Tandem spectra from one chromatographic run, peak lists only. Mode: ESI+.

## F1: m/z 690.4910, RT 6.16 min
{"mz_array": [674.4622,672.9465,665.1381,412.1795,191.1407,186.0774,185.0773,184.0737,124.9984,86.0976],
 "intensity_array": [0.042,0.026,0.026,0.031,0.028,0.062,0.118,1.000,0.035,0.076]}

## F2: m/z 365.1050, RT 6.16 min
{"mz_array": [338.3702,327.0749,326.1887,325.1946,324.1920,323.2079,269.1219,227.1363,213.0566,95.0896],
 "intensity_array": [0.719,0.406,0.603,1.000,0.395,0.796,0.451,0.355,0.475,0.355]}

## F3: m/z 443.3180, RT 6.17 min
{"mz_array": [425.3420,425.3206,407.3369,388.2078,387.2076,373.1959,331.1461,187.1254,135.0871,133.0998],
 "intensity_array": [0.216,0.125,0.072,0.250,1.000,0.070,0.324,0.092,0.092,0.083]}

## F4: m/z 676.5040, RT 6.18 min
{"mz_array": [676.5137,674.4975,643.4072,491.3619,325.2880,185.0721,184.2218,184.0739,125.0011,86.0964],
 "intensity_array": [0.134,0.066,0.027,0.023,0.026,0.023,0.023,1.000,0.056,0.113]}

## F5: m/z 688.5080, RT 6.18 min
{"mz_array": [185.0772,184.0736,125.0005,86.0967],
 "intensity_array": [0.058,1.000,0.038,0.075]}

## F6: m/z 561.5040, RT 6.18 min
{"mz_array": [546.3401,544.3475,543.3830,527.3362,523.3389,523.3138,522.3178,521.3135,264.2646,205.1351],
 "intensity_array": [0.028,0.030,0.029,0.024,0.069,0.037,0.343,1.000,0.034,0.040]}

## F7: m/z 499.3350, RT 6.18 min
{"mz_array": [499.3323,445.2745,444.2731,443.2700,388.2130,387.2060,331.1424],
 "intensity_array": [0.218,0.041,0.274,1.000,0.044,0.187,0.053]}

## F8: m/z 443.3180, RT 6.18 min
{"mz_array": [389.2062,388.2209,388.2013,387.2084,332.1546,331.1472,231.1635,163.1028,159.1136,145.1023],
 "intensity_array": [0.054,0.064,0.152,1.000,0.083,0.343,0.060,0.043,0.046,0.085]}

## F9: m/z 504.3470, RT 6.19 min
{"mz_array": [504.3429,487.3792,446.2726,445.2672,317.2068,163.0154,133.1049,131.0836,119.0835,86.0953],
 "intensity_array": [1.000,0.040,0.016,0.114,0.032,0.017,0.023,0.022,0.014,0.018]}

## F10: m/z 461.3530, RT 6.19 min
{"mz_array": [444.3203,427.2757,423.3149,419.2576,333.2714,271.2379,245.1862,121.1107,121.0967,95.0854],
 "intensity_array": [0.630,1.000,0.693,0.607,0.588,0.503,0.469,0.486,0.566,0.696]}

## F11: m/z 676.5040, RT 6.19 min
{"mz_array": [674.5002,339.2461,185.0738,184.0733,125.0018,86.0995,86.0933],
 "intensity_array": [0.082,0.022,0.026,1.000,0.082,0.031,0.023]}

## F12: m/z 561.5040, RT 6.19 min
{"mz_array": [523.3213,522.3210,521.3149,366.1425,340.3127,307.2584],
 "intensity_array": [0.064,0.375,1.000,0.027,0.021,0.020]}

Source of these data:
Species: Lecanicillium psalliotae
Instrument: Xevo TQ MS
Sample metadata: strain: H35; medium: brown rice
Title: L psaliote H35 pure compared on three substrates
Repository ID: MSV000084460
